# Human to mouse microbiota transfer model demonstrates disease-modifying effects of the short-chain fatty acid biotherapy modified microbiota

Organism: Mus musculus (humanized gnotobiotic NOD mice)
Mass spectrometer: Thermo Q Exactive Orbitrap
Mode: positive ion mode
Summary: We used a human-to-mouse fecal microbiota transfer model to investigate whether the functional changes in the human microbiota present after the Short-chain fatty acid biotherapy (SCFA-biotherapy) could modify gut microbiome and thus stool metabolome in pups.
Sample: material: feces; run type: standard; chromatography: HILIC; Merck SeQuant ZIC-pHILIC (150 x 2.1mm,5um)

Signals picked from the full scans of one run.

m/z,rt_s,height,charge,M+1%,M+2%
155.0818,1683,3.8e5,-,-,-
182.1541,1683,3.5e5,-,-,-
404.2340,1683,3.3e5,-,-,-
201.2047,1683,2.4e5,-,-,-
276.1842,1683,2.0e5,-,-,-
464.3345,1684,4.0e5,-,-,-
498.3186,1684,3.9e5,-,-,-
566.4278,1684,3.7e5,-,-,-
166.0879,1684,3.0e5,-,-,-
247.1804,1685,3.5e5,-,-,-
122.0602,1685,3.1e5,-,-,-
275.1756,1686,3.2e5,-,-,-
164.0793,1686,2.7e5,-,-,-
95.0605,1687,3.3e5,-,-,-
253.1920,1687,3.3e5,-,-,-
212.1647,1687,2.8e5,-,-,-
310.2005,1687,2.6e5,-,-,-
156.1133,1688,3.5e5,-,-,-
208.1702,1688,2.9e5,-,-,-
304.2487,1688,2.9e5,-,-,-
169.8765,1688,1.9e5,-,-,-
100.1091,1689,3.7e5,-,-,-
89.0711,1689,3.3e5,-,-,-
136.0621,1689,2.5e5,-,-,-
88.0757,1689,2.5e5,-,-,-
703.5011,1690,3.5e5,-,-,-
202.9218,1690,3.3e5,-,-,-
404.2354,1691,2.6e5,-,-,-
680.4532,1692,3.9e5,-,-,-
130.9668,1692,3.4e5,-,-,-
111.0443,1693,2.2e5,-,-,-
197.1291,1693,2.6e5,-,-,-
210.1494,1694,3.2e5,-,-,-
162.9294,1695,2.4e5,-,-,-
113.0711,1697,2.9e5,-,-,-
294.2072,1698,3.3e5,-,-,-
261.1599,1698,3.2e5,-,-,-
226.1806,1698,2.9e5,-,-,-
224.1858,1698,2.5e5,-,-,-
142.0866,1700,2.6e5,-,-,-
310.2433,1700,2.5e5,-,-,-
453.0892,1700,2.3e5,-,-,-
399.2525,1700,2.3e5,-,-,-
209.1289,1700,2.0e5,-,-,-
182.1541,1701,3.4e5,-,-,-
165.0662,1701,2.4e5,-,-,-
169.0975,1701,2.2e5,-,-,-
158.1180,1701,2.0e5,-,-,-
404.7318,1702,3.1e5,-,-,-
272.2588,1702,3.0e5,-,-,-
154.1229,1702,2.8e5,-,-,-
304.2488,1702,2.4e5,-,-,-
210.1856,1702,2.1e5,-,-,-
169.8764,1702,1.5e5,-,-,-
370.2336,1703,3.3e5,-,-,-
566.4284,1703,2.3e5,-,-,-
362.7426,1703,1.8e5,-,-,-
116.0707,1703,1.6e5,-,-,-
156.1134,1704,2.8e5,-,-,-
164.0792,1704,2.7e5,-,-,-
214.1809,1705,3.4e5,-,-,-
228.2325,1705,2.7e5,-,-,-
254.1752,1705,2.6e5,-,-,-
329.0065,1705,2.6e5,-,-,-
195.1023,1705,2.3e5,-,-,-
214.1003,1705,2.1e5,-,-,-
469.3397,1705,2.0e5,-,-,-
182.1182,1705,1.9e5,-,-,-
200.1649,1705,1.8e5,-,-,-
186.1493,1705,1.7e5,-,-,-
256.1547,1705,3.8e5,-,-,-
227.2070,1705,3.8e5,-,-,-
130.9668,1705,3.4e5,-,-,-
337.1981,1705,3.2e5,-,-,-
212.1650,1705,2.5e5,-,-,-
310.2012,1706,2.0e5,-,-,-
209.1551,1706,1.9e5,-,-,-
193.0964,1706,1.9e5,-,-,-
243.2069,1707,3.2e5,-,-,-
199.1237,1707,3.2e5,-,-,-
145.0974,1707,2.6e5,-,-,-
332.2579,1707,2.0e5,-,-,-
188.1287,1707,1.8e5,-,-,-
217.1591,1707,1.7e5,-,-,-
235.1700,1707,1.6e5,-,-,-
90.0914,1707,1.5e5,-,-,-
125.0712,1707,1.2e5,-,-,-
235.0808,1708,2.3e5,-,-,-
229.1913,1708,1.8e5,-,-,-
152.0710,1708,1.5e5,-,-,-
160.0972,1708,1.3e5,-,-,-
319.0550,1709,2.4e5,-,-,-
247.1795,1709,2.2e5,-,-,-
111.0555,1709,2.1e5,-,-,-
193.1341,1709,2.0e5,-,-,-
109.1014,1709,1.9e5,-,-,-
117.0912,1709,1.3e5,-,-,-
219.1749,1709,1.3e5,-,-,-
243.1705,1710,1.7e5,-,-,-
210.1240,1710,1.6e5,-,-,-
